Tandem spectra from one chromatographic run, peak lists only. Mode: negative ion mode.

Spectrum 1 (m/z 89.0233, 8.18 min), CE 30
(71.0127 2)  (87.0076 1)  (89.0234 100)

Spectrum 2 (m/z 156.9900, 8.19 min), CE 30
(59.0127 100)  (112.9215 14)

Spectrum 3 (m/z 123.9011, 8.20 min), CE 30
(79.9562 1)  (123.9011 100)

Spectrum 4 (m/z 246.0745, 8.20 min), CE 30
(147.0443 11)  (164.0710 100)

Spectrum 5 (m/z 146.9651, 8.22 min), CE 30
(61.9873 100)

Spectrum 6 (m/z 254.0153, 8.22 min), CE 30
(61.9873 100)

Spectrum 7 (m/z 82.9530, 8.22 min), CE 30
(55.0178 1)  (66.9581 4)  (82.9531 100)

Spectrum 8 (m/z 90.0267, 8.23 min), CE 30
(50.9628 1)  (72.0162 2)  (73.0162 1)  (88.0113 2)  (90.0268 100)

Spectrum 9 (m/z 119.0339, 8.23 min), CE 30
(61.9873 100)  (79.9563 67)  (94.0288 45)  (103.8923 24)

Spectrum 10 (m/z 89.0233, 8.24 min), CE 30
(71.0128 2)  (87.0077 2)  (89.0234 100)

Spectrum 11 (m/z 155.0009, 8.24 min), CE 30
(59.0127 100)

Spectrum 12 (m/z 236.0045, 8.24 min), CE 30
(59.0127 15)  (61.9872 100)  (142.9977 7)

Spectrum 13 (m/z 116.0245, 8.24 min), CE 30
(65.0134 2)  (74.0237 1)  (89.0135 18)  (99.9248 1)  (116.0245 100)

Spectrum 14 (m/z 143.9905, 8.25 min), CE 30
(61.9873 100)  (71.0129 5)  (72.0161 10)  (74.0239 4)  (79.9870 5)  (116.0243 6)  (125.9904 15)  (126.0433 5)

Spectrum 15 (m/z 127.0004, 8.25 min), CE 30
(59.0127 100)  (121.1112 13)  (127.0027 20)

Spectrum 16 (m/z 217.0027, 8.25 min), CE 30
(59.0127 100)  (174.9917 48)  (217.0026 37)

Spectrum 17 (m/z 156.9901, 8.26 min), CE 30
(59.0127 100)  (112.9215 10)

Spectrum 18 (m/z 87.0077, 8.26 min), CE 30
(51.3834 6)  (53.8558 6)  (59.5654 6)  (62.6819 5)  (64.8733 5)  (78.7531 6)  (87.0077 100)

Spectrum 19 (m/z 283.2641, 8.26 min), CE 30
(59.0127 4)  (61.9872 1)  (130.0865 2)  (201.0250 12)  (283.2643 100)

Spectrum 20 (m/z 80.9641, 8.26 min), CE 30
(80.9157 5)  (80.9641 100)

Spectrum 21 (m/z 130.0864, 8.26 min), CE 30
(84.0808 1)  (130.0865 100)

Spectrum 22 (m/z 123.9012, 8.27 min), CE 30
(79.9563 2)  (123.9011 100)

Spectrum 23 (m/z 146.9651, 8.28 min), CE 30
(61.9873 100)

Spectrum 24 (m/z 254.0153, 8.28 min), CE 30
(61.9872 100)

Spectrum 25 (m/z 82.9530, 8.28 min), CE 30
(66.9581 4)  (82.9531 100)

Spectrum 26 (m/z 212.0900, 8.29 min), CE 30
(130.0865 100)

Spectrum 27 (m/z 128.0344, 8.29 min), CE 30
(82.0287 2)  (128.0345 100)

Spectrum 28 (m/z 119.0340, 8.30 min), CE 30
(61.9872 100)  (63.9642 26)  (64.9434 26)  (79.9565 29)

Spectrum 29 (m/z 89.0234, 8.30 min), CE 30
(64.0760 1)  (71.0129 2)  (86.0882 1)  (87.0077 2)  (89.0234 100)

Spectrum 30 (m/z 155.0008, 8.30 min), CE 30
(59.0127 100)

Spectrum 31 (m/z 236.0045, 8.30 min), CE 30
(59.0127 15)  (61.9872 100)  (142.9976 7)

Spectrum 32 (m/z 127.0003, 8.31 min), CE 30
(59.0127 100)

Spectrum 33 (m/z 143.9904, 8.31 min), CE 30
(61.9873 100)  (71.0128 9)  (72.0162 9)  (125.9905 13)  (141.9854 6)

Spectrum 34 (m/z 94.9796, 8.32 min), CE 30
(76.9690 100)  (94.9796 48)

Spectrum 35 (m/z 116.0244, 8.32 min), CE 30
(65.0134 2)  (74.0237 1)  (89.0135 18)  (99.9247 1)  (116.0245 100)

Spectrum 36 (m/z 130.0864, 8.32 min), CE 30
(84.0809 1)  (130.0865 100)

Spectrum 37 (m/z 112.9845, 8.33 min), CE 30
(68.9947 100)  (112.9839 6)

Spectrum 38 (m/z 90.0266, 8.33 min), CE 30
(68.0129 1)  (72.0161 1)  (88.0111 2)  (90.0268 100)

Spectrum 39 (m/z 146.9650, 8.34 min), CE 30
(61.9873 100)  (146.9651 3)

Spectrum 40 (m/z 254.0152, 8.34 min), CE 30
(61.9873 100)

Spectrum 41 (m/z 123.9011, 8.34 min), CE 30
(123.9011 100)  (123.9274 1)  (123.9885 1)  (124.0395 1)

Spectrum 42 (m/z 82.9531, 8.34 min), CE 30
(55.0179 1)  (66.9582 4)  (82.9532 100)

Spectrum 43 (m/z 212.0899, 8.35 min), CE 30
(130.0864 100)

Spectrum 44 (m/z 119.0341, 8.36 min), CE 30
(50.4183 12)  (57.3282 12)  (59.1203 13)  (59.5488 14)  (60.7955 13)  (61.9872 100)  (62.1491 13)  (65.8132 15)  (72.8391 11)  (79.9562 23)  (80.7471 12)  (87.2887 14)  (87.5479 12)  (94.0289 31)  (113.2934 13)

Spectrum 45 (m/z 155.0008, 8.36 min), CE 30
(59.0127 100)

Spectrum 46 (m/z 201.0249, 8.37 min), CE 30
(59.0127 100)  (157.0349 13)  (201.0250 29)

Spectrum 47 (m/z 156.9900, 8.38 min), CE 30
(59.0127 100)  (112.9215 8)

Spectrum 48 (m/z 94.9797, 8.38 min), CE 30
(76.9690 100)  (94.9796 46)

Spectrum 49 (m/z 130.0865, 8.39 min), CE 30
(84.0808 1)  (130.0865 100)

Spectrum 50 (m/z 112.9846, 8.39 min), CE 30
(68.9947 100)  (112.9847 6)

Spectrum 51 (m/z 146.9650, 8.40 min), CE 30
(61.9873 100)  (146.9651 3)

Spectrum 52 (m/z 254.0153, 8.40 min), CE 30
(61.9873 100)

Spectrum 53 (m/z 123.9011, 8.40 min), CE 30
(123.9011 100)  (123.9879 1)  (124.0066 1)  (124.0395 1)

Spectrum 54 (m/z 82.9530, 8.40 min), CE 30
(66.9581 4)  (82.9531 100)

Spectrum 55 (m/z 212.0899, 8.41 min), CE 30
(130.0864 100)

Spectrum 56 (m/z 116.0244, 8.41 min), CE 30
(65.0135 2)  (89.0135 18)  (116.0244 100)

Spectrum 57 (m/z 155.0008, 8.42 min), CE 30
(59.0128 100)

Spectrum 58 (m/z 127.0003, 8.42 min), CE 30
(59.0128 100)  (80.8863 11)

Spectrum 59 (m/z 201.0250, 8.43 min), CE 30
(59.0128 100)  (157.0349 13)  (201.0249 28)

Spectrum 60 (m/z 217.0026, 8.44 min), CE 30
(59.0128 100)  (174.9917 44)  (217.0026 35)

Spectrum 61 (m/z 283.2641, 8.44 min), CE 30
(59.0127 4)  (61.9873 1)  (130.0865 1)  (201.0250 13)  (283.2643 100)

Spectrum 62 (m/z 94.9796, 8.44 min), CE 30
(76.9690 100)  (94.9796 48)

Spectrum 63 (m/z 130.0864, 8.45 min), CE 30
(84.0809 1)  (130.0864 100)

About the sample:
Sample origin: Mus musculus
Instrument: Thermo Q Exactive HF-X Orbitrap
Extract: acetonitrile/methanol/water 4/4/2
Treatment: fed (control)
Genotype: wild type
Material: Liver
Method: HILIC negative mode
Study: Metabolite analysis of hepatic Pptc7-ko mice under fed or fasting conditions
